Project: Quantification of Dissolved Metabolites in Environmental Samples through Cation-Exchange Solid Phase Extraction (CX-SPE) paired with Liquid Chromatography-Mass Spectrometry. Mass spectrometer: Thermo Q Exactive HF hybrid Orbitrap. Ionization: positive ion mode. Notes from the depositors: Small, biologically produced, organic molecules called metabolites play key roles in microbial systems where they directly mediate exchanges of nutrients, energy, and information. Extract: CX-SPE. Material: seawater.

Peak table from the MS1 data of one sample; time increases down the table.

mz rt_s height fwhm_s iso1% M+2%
421.174 512 1.6e4 11 - -
132.056 512 1.5e4 6 - -
340.123 513 5.3e4 37 - -
100.040 513 3.4e4 38 - -
122.060 513 2.0e4 10 - -
170.093 513 1.5e4 23 - -
244.093 514 5.5e4 14 - -
166.087 514 4.2e4 12 - -
158.118 514 3.0e4 94 - -
81.135 514 2.3e4 8 - -
351.992 514 2.0e4 7 - -
298.176 514 1.7e4 10 - -
154.050 516 4.9e4 26 - -
194.103 516 2.0e4 12 - -
108.056 516 1.8e4 23 - -
227.175 516 1.7e4 6 - -
197.027 517 1.0e5 16 - -
216.951 517 4.4e4 20 - -
160.956 517 2.4e4 17 - -
462.143 517 2.3e4 45 - -
430.022 517 2.3e4 18 - -
85.040 517 2.1e4 20 - -
140.071 517 1.8e4 32 - -
350.062 518 5.2e4 7 - -
164.092 518 3.5e4 21 - -
252.025 518 2.3e4 25 - -
551.211 518 1.9e4 10 - -
109.102 518 1.9e4 26 - -
289.176 518 1.8e4 7 - -
239.103 518 1.6e4 12 - -
439.211 519 4.3e4 154 - -
456.157 519 2.8e4 23 - -
313.997 519 2.0e4 24 - -
192.123 519 2.0e4 10 - -
104.108 519 1.7e4 8 - -
561.083 520 2.7e4 27 - -
580.688 520 2.3e4 18 - -
186.088 520 2.1e4 10 - -
120.081 520 1.4e4 7 - -
368.601 520 4.6e4 7 - -
216.096 520 2.9e4 24 - -
411.261 520 2.2e4 22 - -
179.065 520 2.2e4 5 - -
113.060 520 2.0e4 16 - -
149.060 520 1.8e4 8 - -
156.058 521 7.3e4 12 - -
113.035 521 7.3e4 5 - -
144.102 521 6.5e4 92 - -
209.015 521 4.7e4 16 - -
449.338 521 4.2e4 99 - -
172.097 522 3.7e4 26 - -
224.100 522 2.4e4 143 - -
141.114 522 2.1e4 28 - -
105.045 523 9.7e4 8 - -
195.000 523 8.7e4 16 - -
200.112 523 3.0e4 10 - -
133.063 523 2.9e4 7 - -
275.104 523 2.8e4 28 - -
138.028 523 2.1e4 10 - -
156.051 523 2.0e4 6 - -
179.118 523 1.8e4 12 - -
388.124 524 5.7e4 12 - -
258.131 524 4.8e4 17 - -
295.206 524 2.4e4 12 - -
226.211 524 2.3e4 7 - -
138.969 524 2.2e4 33 - -
315.301 524 2.1e4 7 - -
227.175 524 1.9e4 18 - -
578.275 525 9.5e4 143 - -
193.010 525 8.1e4 12 - -
245.150 525 2.6e4 53 - -
218.063 525 2.1e4 10 - -
120.056 525 2.0e4 8 - -
106.053 526 5.7e4 8 - -
135.044 526 3.0e4 50 - -
202.119 526 2.4e4 12 - -
188.092 526 2.1e4 17 - -
98.061 526 2.0e4 15 - -
135.017 527 3.3e4 11 - -
133.063 527 3.2e4 8 - -
100.087 527 2.2e4 24 - -
131.163 527 2.1e4 46 - -
234.134 527 2.0e4 22 - -
158.097 527 1.5e4 36 - -
105.045 528 9.9e4 7 - -
273.147 528 3.0e4 23 - -
103.956 528 1.9e4 8 - -
298.176 528 1.9e4 25 - -
208.097 528 1.8e4 9 - -
175.098 528 1.7e4 9 - -
68.050 528 1.6e4 7 - -
333.169 529 1.0e5 11 - -
555.632 529 2.1e4 10 - -
243.150 529 2.0e4 24 - -
155.082 529 1.9e4 10 - -
128.071 529 1.8e4 12 - -
150.113 529 1.8e4 19 - -
400.888 529 1.7e4 10 - -
554.633 530 3.2e4 14 - -
205.947 530 2.8e4 7 - -
131.126 530 2.8e4 17 - -
239.149 530 2.0e4 49 - -
256.264 530 1.9e4 16 - -
137.108 530 1.7e4 11 - -
196.097 530 1.7e4 12 - -
420.108 531 5.8e4 11 49 -
449.089 531 3.9e4 8 - -
315.158 531 3.7e4 41 - -
556.029 531 2.9e4 7 - -
500.597 531 2.9e4 7 - -
448.165 531 2.7e4 83 - -
302.306 531 2.7e4 77 - -
453.012 531 2.6e4 9 - -
584.159 532 2.6e4 11 - -
136.971 532 2.3e4 135 - -
373.071 532 2.3e4 7 - -
147.077 532 2.2e4 18 - -
111.081 532 1.6e4 11 - -
256.108 533 1.0e5 8 - -
157.097 533 9.4e4 39 - -
525.654 533 6.0e4 10 - -
379.172 533 3.2e4 20 - -
227.445 533 2.3e4 42 - -
275.104 533 2.2e4 35 - -
664.100 533 2.1e4 7 - -
244.118 533 2.1e4 25 - -
132.066 533 1.9e4 7 - -
120.056 533 1.5e4 5 - -
126.086 533 1.4e4 7 - -
142.061 534 5.1e4 12 - -
204.135 534 2.2e4 18 - -
180.045 534 2.2e4 18 - -
616.265 535 1.9e4 8 - -
318.301 536 1.8e4 8 - -
114.055 536 1.4e4 4 - -
272.144 537 9.4e4 183 - -
130.087 537 7.5e4 45 - -
106.053 537 5.8e4 11 - -
146.081 537 2.4e4 38 - -
140.034 537 2.3e4 13 - -
136.022 538 4.6e4 29 - -
171.077 538 3.0e4 18 - -
226.108 538 2.9e4 50 - -
579.688 538 2.6e4 33 - -
238.108 538 2.5e4 38 - -
317.171 538 2.4e4 118 - -
210.076 538 2.2e4 5 - -
429.198 538 2.0e4 19 - -
243.134 538 1.7e4 24 - -
352.260 538 1.5e4 11 - -
182.081 539 8.4e4 14 - -
136.076 539 4.4e4 14 - -
84.081 539 2.6e4 89 - -
216.124 539 2.5e4 49 - -
244.118 539 2.5e4 17 - -
153.066 539 2.0e4 29 - -
165.055 539 2.0e4 10 - -
496.221 539 1.7e4 12 - -
233.112 539 1.4e4 6 - -
109.102 540 2.1e4 7 - -
167.093 540 2.0e4 14 - -
213.036 540 2.0e4 11 - -
68.050 540 1.9e4 30 - -
184.061 540 1.8e4 14 - -
186.113 540 1.7e4 13 - -
195.113 540 1.4e4 5 - -
226.211 540 1.4e4 8 - -
103.956 541 1.6e4 6 - -
252.025 542 3.1e4 15 - -
456.156 542 2.9e4 9 - -
427.155 542 2.1e4 14 - -
164.107 542 1.6e4 11 - -
161.038 543 6.7e4 10 - -
379.592 543 1.9e4 10 - -
714.212 543 1.8e4 12 - -
208.170 543 1.8e4 9 - -
245.113 543 1.8e4 27 - -
113.046 543 1.7e4 10 - -
580.687 543 1.6e4 13 - -
105.045 544 9.1e4 6 - -
467.147 544 6.1e4 52 - -
222.076 544 3.6e4 19 - -
485.135 544 1.6e4 5 - -
168.066 545 5.6e4 14 - -
154.050 545 1.8e4 20 - -
132.066 545 1.8e4 14 - -
230.150 545 1.7e4 10 - -
67.030 545 1.6e4 7 - -
289.176 546 2.4e4 27 - -
150.113 546 2.2e4 52 - -
266.173 546 2.1e4 13 - -
137.108 546 2.0e4 26 - -
315.301 546 1.6e4 13 - -
486.020 546 1.5e4 7 - -
106.053 547 5.0e4 5 - -
340.620 547 3.0e4 18 - -
93.035 547 2.2e4 75 - -
179.065 547 2.0e4 12 - -
400.888 547 1.9e4 14 - -
185.165 547 1.9e4 24 - -
